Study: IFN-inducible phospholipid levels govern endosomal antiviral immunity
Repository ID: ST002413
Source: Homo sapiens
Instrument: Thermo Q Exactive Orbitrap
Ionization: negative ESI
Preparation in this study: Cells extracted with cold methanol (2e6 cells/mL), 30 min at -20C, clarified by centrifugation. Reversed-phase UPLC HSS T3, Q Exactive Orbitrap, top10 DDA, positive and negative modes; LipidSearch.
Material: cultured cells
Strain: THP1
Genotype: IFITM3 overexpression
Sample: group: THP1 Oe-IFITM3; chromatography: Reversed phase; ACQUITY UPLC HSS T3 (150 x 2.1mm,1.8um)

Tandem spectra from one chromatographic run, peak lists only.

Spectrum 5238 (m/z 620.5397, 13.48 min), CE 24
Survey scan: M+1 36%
strong (>30%): 83.0238
medium (5-30%): 61.9871 92.0746 230.2648 335.9405 488.7254 500.8067
weak (<5%): 74.8905

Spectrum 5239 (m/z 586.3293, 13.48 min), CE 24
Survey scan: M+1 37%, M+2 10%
strong (>30%): 61.9871
medium (5-30%): 128.1108 144.9582 144.9714 189.1063 202.2264 255.2326 306.7627 311.8044 320.9555 444.4064

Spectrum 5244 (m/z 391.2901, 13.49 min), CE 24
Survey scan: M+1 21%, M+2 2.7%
strong (>30%): 59.0125
weak (<5%): 92.0742

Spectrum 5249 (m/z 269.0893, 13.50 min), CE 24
strong (>30%): 59.0126
medium (5-30%): 92.0730 236.8695

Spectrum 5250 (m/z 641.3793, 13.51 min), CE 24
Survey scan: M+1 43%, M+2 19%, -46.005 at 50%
strong (>30%): 92.0744 463.2755 505.3245 595.3823 596.3765 616.7863
medium (5-30%): 52.0306 61.9868 66.9223 71.9444 103.0070 294.2722 362.9778 437.1493

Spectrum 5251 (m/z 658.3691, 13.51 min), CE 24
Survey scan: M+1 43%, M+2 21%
strong (>30%): 61.9871
medium (5-30%): 73.0751 77.0984 121.0281 150.0623 150.8200 296.2634 302.3703 341.7977 426.1458 436.7314

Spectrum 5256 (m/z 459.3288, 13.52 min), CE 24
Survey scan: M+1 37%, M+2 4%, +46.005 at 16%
strong (>30%): 459.3281
medium (5-30%): 51.0374 92.0734
weak (<5%): 149.9349 221.1652 298.2129

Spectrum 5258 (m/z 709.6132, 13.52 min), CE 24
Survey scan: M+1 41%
strong (>30%): 61.9870
medium (5-30%): 277.2179 291.2336
weak (<5%): 59.0073 64.9614 222.8127 305.2492 645.9299 649.5488

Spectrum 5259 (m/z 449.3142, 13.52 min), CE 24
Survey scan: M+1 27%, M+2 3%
strong (>30%): 92.0726 92.0778 140.9162 269.0352 367.3624

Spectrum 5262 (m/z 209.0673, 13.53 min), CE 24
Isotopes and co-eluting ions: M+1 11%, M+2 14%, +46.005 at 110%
strong (>30%): 76.9687 119.9618 209.0666
medium (5-30%): 59.0126 61.9870 73.9675 90.9220 102.1115 107.9249 116.9480 117.9458 127.0003 160.9390 164.8955 191.0563 207.0119

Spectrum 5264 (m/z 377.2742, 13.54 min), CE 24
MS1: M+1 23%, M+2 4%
strong (>30%): 62.8978 80.0500 83.1140 92.0713 92.0763 332.3075

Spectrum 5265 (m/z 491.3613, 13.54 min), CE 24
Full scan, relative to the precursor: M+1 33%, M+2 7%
strong (>30%): 92.0738 125.8274 153.1907 181.2169 270.8877 274.7045

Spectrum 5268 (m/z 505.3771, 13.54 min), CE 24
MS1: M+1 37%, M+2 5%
strong (>30%): 59.0125
medium (5-30%): 92.0728 445.3559 459.3287
weak (<5%): 53.0382 73.0758 122.8518 137.1030 370.7967 386.3619 446.3588 460.3313

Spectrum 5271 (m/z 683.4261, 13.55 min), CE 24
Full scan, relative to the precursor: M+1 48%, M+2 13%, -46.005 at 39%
strong (>30%): 92.0756 505.3228 506.3249
medium (5-30%): 61.9869 81.0405 83.0489 172.9662 255.2339 360.7637

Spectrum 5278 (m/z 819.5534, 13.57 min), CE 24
strong (>30%): 61.9871 281.2494
medium (5-30%): 59.0125 92.0730 168.0419 253.2177 254.2229 255.2334 267.2349 279.2333 280.2374 282.2525 301.2166 302.2191 303.2326 329.2490 627.5216 628.5231 749.5267 757.5666 758.6037 759.6142

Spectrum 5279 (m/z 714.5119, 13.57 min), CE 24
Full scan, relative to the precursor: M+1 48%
strong (>30%): 253.2159 255.2339 279.2335 281.2497
medium (5-30%): 61.9870 82.1020 87.0874 270.8087 494.1979 506.8577 714.5101

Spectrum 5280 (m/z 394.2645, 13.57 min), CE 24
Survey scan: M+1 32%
strong (>30%): 59.0126 61.9870 311.1701 325.1853
medium (5-30%): 54.0057 60.0158 84.8959 312.1717 326.1887

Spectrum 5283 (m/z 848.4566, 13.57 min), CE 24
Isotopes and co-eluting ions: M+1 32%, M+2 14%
strong (>30%): 61.9871 92.0746 283.2645 301.2164 303.2345
medium (5-30%): 121.8838 163.9727 179.2031 250.8613 281.2508 333.1037 625.2837 817.5271

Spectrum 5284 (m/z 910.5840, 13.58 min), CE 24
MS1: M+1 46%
strong (>30%): 127.0004 431.8684
medium (5-30%): 69.9794 92.8792 112.9844 290.9898 645.3087

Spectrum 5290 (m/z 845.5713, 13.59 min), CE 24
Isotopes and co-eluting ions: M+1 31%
strong (>30%): 61.9871 83.0240 281.2487
medium (5-30%): 59.0124 92.0770 112.9847 127.0003 129.9742 138.0521 168.0417 198.0945 279.2327 280.2375 282.2534 301.2179 305.2487 306.2570 378.7851 525.7823 772.8487 785.6495 786.6553

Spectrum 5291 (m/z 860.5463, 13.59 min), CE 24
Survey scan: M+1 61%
strong (>30%): 61.9869 283.2656 329.2491
medium (5-30%): 92.0774 110.1340 112.9844 127.0007 141.0610 281.2484 330.2526 359.3405

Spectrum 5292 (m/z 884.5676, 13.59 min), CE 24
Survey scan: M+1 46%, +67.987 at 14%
strong (>30%): 61.9870 92.0768 112.9847 127.0004 303.2334
medium (5-30%): 301.2196 305.1042 442.0417 494.8982

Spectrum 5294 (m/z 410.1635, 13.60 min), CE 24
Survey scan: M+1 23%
strong (>30%): 325.1841 326.1891
medium (5-30%): 61.9872 366.6532

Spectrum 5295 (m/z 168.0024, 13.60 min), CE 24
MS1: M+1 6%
strong (>30%): 59.0124 61.9870 83.0238
medium (5-30%): 86.9033 91.9039 134.0195

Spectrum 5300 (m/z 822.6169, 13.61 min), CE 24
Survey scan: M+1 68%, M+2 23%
strong (>30%): 61.9870
weak (<5%): 75.9010 281.2495 301.2180 303.2336

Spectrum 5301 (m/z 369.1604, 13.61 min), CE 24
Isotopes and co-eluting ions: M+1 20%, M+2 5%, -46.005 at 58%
strong (>30%): 367.3582
medium (5-30%): 61.9871 92.0739 242.7757 259.9727 311.1707

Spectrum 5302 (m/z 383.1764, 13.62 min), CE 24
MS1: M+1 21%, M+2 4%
strong (>30%): 59.0125
medium (5-30%): 83.0490 92.0735 141.0140 187.9743 231.9531 297.1551 323.1538 340.2200

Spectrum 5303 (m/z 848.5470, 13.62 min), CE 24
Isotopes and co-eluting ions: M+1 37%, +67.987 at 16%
strong (>30%): 61.9871 283.2651 303.2339
medium (5-30%): 92.0759 140.0104 279.2325 281.2493 301.2188 304.2367 480.3091 767.5432

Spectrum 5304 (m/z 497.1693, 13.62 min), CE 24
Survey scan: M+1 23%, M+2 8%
strong (>30%): 92.0729 497.1663
medium (5-30%): 52.6325 74.4150 111.6277 172.4324 252.5432

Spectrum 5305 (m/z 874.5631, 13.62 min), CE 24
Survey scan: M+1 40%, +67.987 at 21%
strong (>30%): 61.9871 112.9846 127.0000 283.2657 329.2491 330.2526
medium (5-30%): 112.0157 141.0155 193.0386 355.3414 375.0884 657.1815 698.4925 792.5579 845.2635 845.5235

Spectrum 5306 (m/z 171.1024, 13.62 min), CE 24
strong (>30%): 59.0125 171.1021
medium (5-30%): 52.0128 61.9870 89.0230 125.8917 127.1118 168.8358 168.9883

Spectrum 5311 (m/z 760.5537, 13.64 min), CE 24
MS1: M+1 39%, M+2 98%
strong (>30%): 253.2181
medium (5-30%): 61.9871 92.0728 167.8583 168.0426 222.8471 251.2017 254.2213 255.2349 256.2378 279.2338 281.2493 282.2517 627.5204 687.5457 698.5125 700.5260 701.5503
weak (<5%): 418.2711

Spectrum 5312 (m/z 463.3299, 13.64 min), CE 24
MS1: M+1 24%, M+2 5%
strong (>30%): 59.0125 61.9871
medium (5-30%): 70.9200 92.0732 92.0779 403.3093 461.3332

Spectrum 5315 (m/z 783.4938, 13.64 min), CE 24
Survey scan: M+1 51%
strong (>30%): 61.9871 279.2333
medium (5-30%): 83.0235 92.0766 113.9033 125.1608 239.7964 253.2180 280.2375 281.2492 282.2552 335.2951 367.3588 407.8165 449.1865 645.0187 710.7545

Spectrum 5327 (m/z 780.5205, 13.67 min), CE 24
strong (>30%): 61.9870 255.2334 279.2336
medium (5-30%): 241.2180 253.2187 256.2370 267.2349 280.2368 436.2867 698.5084 718.5135
weak (<5%): 54.9874 406.0909 533.6806

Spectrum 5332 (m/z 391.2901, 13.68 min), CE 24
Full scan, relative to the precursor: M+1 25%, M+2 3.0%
strong (>30%): 59.0125
weak (<5%): 60.0158 92.0726

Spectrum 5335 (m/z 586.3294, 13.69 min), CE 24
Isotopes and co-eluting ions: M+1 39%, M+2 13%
strong (>30%): 61.9871
medium (5-30%): 90.9916 92.0755 101.8937 103.9896 255.2337

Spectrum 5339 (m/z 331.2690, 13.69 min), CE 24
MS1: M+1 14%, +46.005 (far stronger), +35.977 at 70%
strong (>30%): 331.2668
medium (5-30%): 61.9870 71.5532 77.6462 101.0587 210.4729

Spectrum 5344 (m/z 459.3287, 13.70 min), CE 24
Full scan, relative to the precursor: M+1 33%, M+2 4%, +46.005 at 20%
strong (>30%): 459.3281
medium (5-30%): 51.0374 92.0743
weak (<5%): 61.9869 76.8800 78.0580 110.9506 189.7696 399.4591

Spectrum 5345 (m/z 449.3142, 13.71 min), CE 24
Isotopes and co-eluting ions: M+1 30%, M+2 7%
strong (>30%): 59.9916 61.9871 92.0710 92.0762 99.9597 122.1025 122.1117 123.9974 195.1706 200.8763 253.2441

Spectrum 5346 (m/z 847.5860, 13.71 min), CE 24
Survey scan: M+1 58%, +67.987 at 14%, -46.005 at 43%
strong (>30%): 61.9870 281.2494
medium (5-30%): 279.2343 282.2531 283.2635 303.2329 766.5366 771.5713
weak (<5%): 59.0125 83.0237 92.0731 127.0002 129.9750 168.0429 246.7772 259.2465 264.3080 385.8378 481.6908 507.3229 549.1154 772.5822

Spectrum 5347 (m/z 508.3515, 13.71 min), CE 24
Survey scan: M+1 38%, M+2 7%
strong (>30%): 59.0126 61.9871 92.0746
medium (5-30%): 86.9054 173.1669 197.7947 293.0934

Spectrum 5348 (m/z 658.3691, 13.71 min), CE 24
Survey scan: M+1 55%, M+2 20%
strong (>30%): 61.9871
medium (5-30%): 74.1008 92.0756 332.7878 449.4796 487.2596

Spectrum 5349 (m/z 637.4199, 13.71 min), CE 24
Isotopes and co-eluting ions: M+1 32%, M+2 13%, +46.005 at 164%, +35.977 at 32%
strong (>30%): 92.0766 505.3227
medium (5-30%): 54.0017 57.0702 91.9996 92.0717 506.3246

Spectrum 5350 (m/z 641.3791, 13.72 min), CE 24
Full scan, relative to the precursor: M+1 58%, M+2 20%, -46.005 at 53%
strong (>30%): 59.0848 235.1773 463.2736 505.3194 532.5595 595.3718 628.1974

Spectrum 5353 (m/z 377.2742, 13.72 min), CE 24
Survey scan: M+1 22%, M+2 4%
strong (>30%): 61.6210 63.3490 64.1013 68.7416 78.1587 92.0751 102.8626 123.6398 183.7310 363.2477

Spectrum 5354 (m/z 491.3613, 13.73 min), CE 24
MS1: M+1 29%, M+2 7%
strong (>30%): 61.9869 75.8767 92.0751 196.2209 336.0561
medium (5-30%): 57.9085

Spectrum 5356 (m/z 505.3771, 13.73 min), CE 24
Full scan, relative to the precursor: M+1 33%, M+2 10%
strong (>30%): 59.0125
medium (5-30%): 92.0720 92.0774 445.3535 459.3268
weak (<5%): 96.0992 389.1977 460.3294 474.1598 490.1618

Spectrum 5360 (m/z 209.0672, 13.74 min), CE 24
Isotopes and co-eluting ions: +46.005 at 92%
strong (>30%): 76.9685 119.9615 191.0567 209.0672
medium (5-30%): 59.0127 91.9201 92.0714 92.0765 119.9230 164.8950 206.9427 207.0113

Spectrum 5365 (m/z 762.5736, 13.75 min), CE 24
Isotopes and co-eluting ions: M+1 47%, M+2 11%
strong (>30%): 253.2178 329.2494
medium (5-30%): 254.2209 255.2338 279.2343 281.2497 330.2541 450.3011 466.3323 687.5430 702.5457 703.5510
weak (<5%): 61.9869 92.0726 168.0426 227.2018 256.2372 285.2598 448.3210 688.5338 698.5169 701.5493

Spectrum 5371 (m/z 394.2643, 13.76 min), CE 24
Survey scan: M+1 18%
strong (>30%): 59.0126 61.9871 311.1701 325.1844
medium (5-30%): 60.0159 120.8908 129.0988 326.1885 357.1786

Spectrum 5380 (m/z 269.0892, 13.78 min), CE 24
strong (>30%): 59.0125
medium (5-30%): 77.0641 92.0730 92.0779 209.0668 229.2034 237.8707 267.2335

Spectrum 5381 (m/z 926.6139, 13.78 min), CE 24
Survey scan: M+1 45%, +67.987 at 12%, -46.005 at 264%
strong (>30%): 92.0737 141.0162
medium (5-30%): 70.8859 104.9191 112.9845 216.0044 470.5075 510.9491

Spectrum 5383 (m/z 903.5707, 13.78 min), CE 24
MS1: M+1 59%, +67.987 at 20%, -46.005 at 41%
strong (>30%): 116.9276 141.0158 142.9746 143.9907
medium (5-30%): 94.9967 116.9713 168.9472 193.1376 255.2318 281.2487 295.1556

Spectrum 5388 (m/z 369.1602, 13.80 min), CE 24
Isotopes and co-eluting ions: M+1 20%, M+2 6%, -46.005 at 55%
strong (>30%): 61.9870 92.0754 93.5022 367.3565
medium (5-30%): 180.4013

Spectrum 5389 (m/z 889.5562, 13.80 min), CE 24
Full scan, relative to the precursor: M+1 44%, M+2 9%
strong (>30%): 61.9870 127.0004 129.9749
medium (5-30%): 82.0968 92.0748 102.9557 105.0890 116.9272 128.9586 155.1332 165.9124 281.2497 481.5688 625.2529

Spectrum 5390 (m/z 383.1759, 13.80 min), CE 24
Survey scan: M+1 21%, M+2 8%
strong (>30%): 59.0125
medium (5-30%): 61.9869 274.1737 297.1546 323.1545 325.1857 381.2371 381.3716

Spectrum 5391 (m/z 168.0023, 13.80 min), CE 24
strong (>30%): 61.9870 83.0238
medium (5-30%): 59.0125 82.0422 92.0743 103.9756 125.0954 148.1570

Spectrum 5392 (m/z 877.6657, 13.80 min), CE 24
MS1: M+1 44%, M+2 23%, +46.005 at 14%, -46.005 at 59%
strong (>30%): 61.9870 116.9275 116.9714 329.2498
medium (5-30%): 82.0315 92.0738 103.0664 112.9847 158.9743 216.9125 258.8439 283.2662 461.0298 699.5556 741.6076 832.6486 853.1022

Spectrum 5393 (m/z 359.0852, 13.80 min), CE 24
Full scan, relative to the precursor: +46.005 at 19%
strong (>30%): 58.9291 83.0675 92.0761 226.9874 231.9720 269.0344 291.8502

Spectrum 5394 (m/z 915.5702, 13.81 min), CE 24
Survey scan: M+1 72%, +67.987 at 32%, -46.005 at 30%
strong (>30%): 83.0237 127.0005 129.9750 281.2489
medium (5-30%): 107.1242 128.9590 150.1288 170.8662 303.2339 320.0724 340.7767 460.3562 519.2238 873.4009

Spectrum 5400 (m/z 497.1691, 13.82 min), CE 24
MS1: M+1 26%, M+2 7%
strong (>30%): 92.0731 171.9830 497.1680
medium (5-30%): 61.9870 95.0734 104.8935 121.1014 310.7200 406.9362 421.6792

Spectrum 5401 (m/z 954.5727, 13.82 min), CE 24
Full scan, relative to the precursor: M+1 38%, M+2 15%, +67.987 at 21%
strong (>30%): 92.0739 112.9845 127.0004
medium (5-30%): 204.0750 209.1125 284.8316 327.7441 349.1554 827.0415
